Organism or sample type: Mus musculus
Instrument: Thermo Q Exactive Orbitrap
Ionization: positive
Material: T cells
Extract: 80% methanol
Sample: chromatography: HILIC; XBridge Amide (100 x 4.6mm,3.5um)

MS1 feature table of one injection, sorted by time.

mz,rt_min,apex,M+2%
104.107,2.31,5.3e5,-
205.170,2.31,2.4e5,-
191.154,2.31,1.2e5,-
156.042,2.31,8.1e4,-
140.068,2.31,6.2e4,-
193.144,2.31,3.9e4,-
207.185,2.31,3.9e4,-
231.137,2.31,2.3e4,-
207.124,2.31,2.1e4,-
273.134,2.34,3.4e4,-
167.101,2.37,2.9e4,-
190.097,2.40,8.1e4,-
319.166,2.40,5.7e4,-
213.207,2.40,2.6e4,-
146.081,2.43,4.5e5,-
165.051,2.43,2.8e5,15
132.097,2.43,2.2e5,-
183.061,2.43,3.2e4,-
140.001,2.43,2.5e4,-
260.760,2.43,2.2e4,-
181.028,2.46,3.1e5,-
129.139,2.46,8.4e4,-
176.139,2.46,8.4e4,-
237.979,2.46,4.3e4,-
203.223,2.46,3.0e4,-
222.005,2.46,2.7e4,-
338.161,2.46,2.6e4,-
147.162,2.46,2.5e4,-
110.096,2.46,2.2e4,-
187.191,2.46,2.1e4,-
160.901,2.46,2.1e4,-
164.082,2.46,1.9e4,-
208.075,2.46,1.8e4,-
200.023,2.49,3.6e4,-
241.049,2.51,6.1e4,-
225.072,2.51,3.4e4,-
168.090,2.51,1.9e4,-
166.093,2.54,2.5e4,-
230.810,2.54,2.2e4,-
132.096,2.57,2.9e5,-
166.079,2.57,3.8e4,-
81.042,2.57,2.8e4,-
94.930,2.57,2.5e4,-
118.082,2.60,6.0e4,-
175.131,2.60,2.5e4,-
592.405,2.63,5.2e4,-
537.309,2.63,3.9e4,-
551.209,2.66,2.5e5,-
553.303,2.66,1.2e5,-
206.077,2.66,9.5e4,-
506.339,2.66,6.0e4,-
81.047,2.66,3.0e4,-
200.128,2.66,2.0e4,-
135.101,2.66,1.9e4,-
533.350,2.69,3.9e5,8
497.279,2.69,2.7e5,-
535.235,2.69,1.9e5,-
207.113,2.69,1.1e5,-
606.391,2.69,6.3e4,-
538.306,2.69,6.0e4,-
83.063,2.69,5.8e4,-
658.325,2.69,5.8e4,-
519.261,2.69,4.9e4,-
571.306,2.69,3.8e4,-
520.354,2.69,3.4e4,-
592.375,2.69,3.2e4,-
229.118,2.69,2.4e4,-
83.052,2.69,2.2e4,-
144.982,2.69,2.0e4,-
116.071,2.71,5.6e5,-
132.097,2.71,2.6e5,-
591.403,2.71,1.2e5,-
132.085,2.71,6.1e4,-
655.315,2.71,3.2e4,-
272.185,2.71,2.7e4,-
160.116,2.71,1.8e4,-
123.055,2.74,5.4e5,-
508.318,2.74,1.3e5,-
672.341,2.74,9.1e4,-
540.309,2.74,2.1e4,-
387.136,2.77,4.0e4,-
416.267,2.80,6.0e4,-
436.236,2.80,2.2e4,-
389.094,2.83,7.1e4,-
460.293,2.83,5.6e4,-
373.120,2.83,5.4e4,-
619.332,2.83,2.7e4,-
452.255,2.86,5.7e4,-
83.063,2.86,5.5e4,-
166.080,2.86,3.8e4,-
504.320,2.86,3.6e4,-
146.129,2.86,2.2e4,-
695.357,2.88,3.3e5,-
144.065,2.88,5.8e4,-
132.119,2.88,5.6e4,-
649.343,2.88,2.9e4,-
166.094,2.88,2.8e4,-
637.302,2.91,5.0e5,-
72.703,2.91,4.1e5,-
72.701,2.91,2.2e5,-
